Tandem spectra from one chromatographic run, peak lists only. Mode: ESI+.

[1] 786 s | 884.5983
(713.454, 100), (884.598, 100), (714.455, 23), (233.194, 11), (165.088, 11), (277.219, 10), (89.055, 9), (463.262, 8), (582.367, 8), (150.058, 7)

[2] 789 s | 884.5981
(713.453, 100), (884.603, 86), (714.452, 28), (233.196, 18), (277.217, 18), (715.452, 17), (89.058, 12), (713.506, 10), (133.093, 10), (867.555, 10)

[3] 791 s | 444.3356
(427.306, 100), (315.181, 65), (444.335, 53), (121.063, 23), (428.316, 22), (89.057, 20), (233.189, 19), (133.083, 19), (165.090, 18), (277.218, 15)

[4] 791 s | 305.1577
(305.159, 100), (303.143, 11), (133.102, 4), (136.964, 4), (302.724, 4), (303.107, 4), (303.074, 3)

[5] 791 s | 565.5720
(565.571, 100), (282.278, 94), (310.312, 68), (283.283, 25), (327.339, 24), (281.295, 21), (299.304, 16), (311.311, 12), (309.323, 11), (133.086, 9)

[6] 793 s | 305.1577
(305.157, 100), (303.143, 12), (90.971, 11), (161.134, 9), (242.089, 7), (244.112, 6)

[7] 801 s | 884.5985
(884.597, 100), (713.446, 81), (714.440, 23), (233.189, 16), (867.568, 16), (89.055, 14), (133.082, 13), (277.213, 12), (234.191, 11), (147.079, 10)

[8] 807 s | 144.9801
(121.963, 100), (144.981, 57), (131.962, 19), (123.962, 14), (122.968, 7), (123.928, 5), (133.958, 3)

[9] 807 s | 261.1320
(261.132, 100), (90.973, 9), (259.122, 6), (259.085, 6), (132.983, 4)

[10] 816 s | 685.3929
(685.398, 100), (683.396, 15), (525.296, 3), (355.057, 3), (246.084, 3), (225.044, 3), (616.362, 3), (625.397, 3), (279.161, 2), (121.060, 2)

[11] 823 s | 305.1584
(305.157, 100), (303.140, 20)

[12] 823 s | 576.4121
(576.413, 100), (559.388, 27), (233.191, 16), (133.083, 16), (277.217, 14), (89.056, 12), (121.061, 8), (165.089, 7), (560.393, 7), (147.078, 5)

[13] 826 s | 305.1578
(305.155, 100), (303.109, 14), (303.130, 13), (157.982, 8), (138.911, 8), (218.866, 6)

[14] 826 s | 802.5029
(802.502, 100), (669.418, 13), (798.540, 10), (287.147, 7), (799.548, 6), (199.095, 5), (243.124, 5), (670.416, 4), (233.187, 4), (799.493, 3)

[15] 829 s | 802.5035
(802.501, 100), (669.418, 7), (799.549, 6), (798.544, 6), (243.118, 4), (215.083, 4), (567.290, 4), (507.278, 4), (183.102, 3), (287.149, 3)

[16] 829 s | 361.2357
(361.236, 100), (359.216, 12), (90.972, 10), (158.968, 10), (89.055, 7), (295.920, 6), (120.081, 6), (358.766, 5), (204.062, 4), (226.950, 4)

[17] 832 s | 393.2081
(393.211, 100), (391.190, 14), (90.967, 11), (190.913, 8), (184.892, 7), (265.067, 6), (159.969, 6), (158.969, 5), (226.937, 5), (391.144, 5)

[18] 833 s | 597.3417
(597.345, 100), (595.348, 20), (478.295, 3), (226.958, 3), (581.363, 3), (303.909, 3), (80.945, 3), (485.218, 2), (566.334, 2), (479.286, 2)

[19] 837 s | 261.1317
(261.131, 100), (261.171, 14), (260.199, 6), (260.086, 5)

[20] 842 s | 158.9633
(90.973, 100), (158.961, 11), (91.006, 8)

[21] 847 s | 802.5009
(802.503, 100), (669.421, 7), (798.565, 6), (670.421, 4), (155.064, 4), (729.404, 3), (419.226, 3), (463.255, 3), (311.293, 3), (287.147, 3)

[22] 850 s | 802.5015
(802.503, 100), (798.546, 6), (435.223, 4), (171.058, 4), (799.545, 4), (331.170, 3), (669.434, 3), (199.094, 3), (287.142, 3), (277.218, 3)

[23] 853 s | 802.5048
(802.503, 100), (669.416, 9), (798.562, 8), (799.550, 4), (155.068, 3), (134.090, 3), (581.348, 3), (271.148, 2), (260.124, 2), (781.536, 2)

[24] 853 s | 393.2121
(393.214, 100), (90.973, 15), (391.193, 13), (226.965, 11), (373.969, 9), (158.963, 8), (240.875, 7), (189.013, 7), (259.964, 7), (391.265, 7)

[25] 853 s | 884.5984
(884.599, 100), (311.297, 63), (713.446, 37), (714.447, 20), (233.188, 18), (133.084, 14), (147.076, 12), (277.214, 11), (758.475, 10), (867.592, 10)

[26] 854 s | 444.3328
(427.305, 100), (315.182, 69), (444.335, 59), (428.310, 19), (133.084, 18), (277.215, 16), (165.088, 15), (233.190, 14), (89.055, 13), (121.062, 12)

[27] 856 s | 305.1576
(305.157, 100), (303.140, 20)

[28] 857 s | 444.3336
(427.306, 100), (315.181, 65), (444.336, 60), (121.062, 28), (428.311, 21), (133.082, 17), (277.216, 14), (165.090, 13), (209.117, 12), (89.056, 10)

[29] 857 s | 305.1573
(305.158, 100), (303.144, 11), (80.943, 6), (213.238, 4)

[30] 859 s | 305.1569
(305.154, 100), (303.141, 18), (226.157, 10), (212.237, 4)

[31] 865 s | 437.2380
(437.237, 100), (434.758, 17), (434.262, 11), (435.231, 9), (298.971, 8), (406.220, 6), (184.883, 6), (162.997, 5), (182.889, 5), (241.967, 5)

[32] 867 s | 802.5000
(802.500, 100), (798.551, 8), (311.295, 7), (799.547, 6), (375.196, 5), (669.415, 4), (435.218, 4), (216.095, 4), (463.258, 4), (199.093, 4)

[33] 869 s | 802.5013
(802.498, 100), (798.548, 9), (287.145, 8), (226.951, 6), (199.092, 6), (799.545, 6), (311.296, 5), (551.304, 5), (567.309, 4), (375.195, 4)

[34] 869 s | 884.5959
(884.594, 100), (233.184, 32), (133.085, 26), (277.221, 22), (89.056, 18), (867.580, 13), (713.456, 12), (121.059, 11), (234.186, 10), (868.591, 10)

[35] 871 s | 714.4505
(714.448, 100), (711.508, 3), (463.252, 3), (199.093, 3), (710.498, 3), (243.115, 3), (287.147, 3), (87.040, 2), (391.195, 2), (641.358, 2)

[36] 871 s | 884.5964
(884.593, 100), (233.192, 16), (121.063, 15), (89.055, 14), (277.215, 13), (177.111, 8), (133.085, 8), (868.597, 7), (226.951, 6), (757.470, 6)

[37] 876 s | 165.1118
(165.111, 100), (148.086, 33), (107.057, 17), (108.063, 6), (124.083, 5), (147.089, 2), (149.086, 2), (125.080, 2)

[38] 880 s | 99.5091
(97.006, 100), (88.001, 40), (87.003, 19), (88.999, 19), (78.996, 16), (92.946, 11)

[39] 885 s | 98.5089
(86.999, 100), (96.006, 81), (87.997, 10), (88.998, 10), (77.994, 9)

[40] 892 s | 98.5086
(87.000, 100), (96.006, 86), (90.946, 24), (95.006, 16), (88.018, 9), (74.929, 9), (86.002, 8), (87.048, 5), (88.002, 4), (77.995, 3)

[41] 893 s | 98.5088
(87.000, 100), (96.007, 69), (96.983, 7), (95.009, 7), (77.991, 6), (88.000, 4), (76.999, 4), (90.941, 4)

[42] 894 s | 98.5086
(87.000, 100), (96.006, 48), (86.001, 12), (90.945, 11), (82.993, 5), (86.969, 5)

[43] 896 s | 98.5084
(87.001, 100), (96.006, 62), (86.003, 14), (95.007, 12), (97.006, 10)

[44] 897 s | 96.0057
(87.001, 100), (96.006, 28), (90.945, 21), (77.992, 12), (86.003, 4), (88.996, 3), (93.104, 3), (88.000, 3), (89.938, 3), (87.069, 2)

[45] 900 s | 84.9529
(77.993, 100), (78.998, 46)

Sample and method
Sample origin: Citrus sinensis
Mass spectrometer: maXis 4G
Extract: ethanol (100%)
Material: leaf
Study: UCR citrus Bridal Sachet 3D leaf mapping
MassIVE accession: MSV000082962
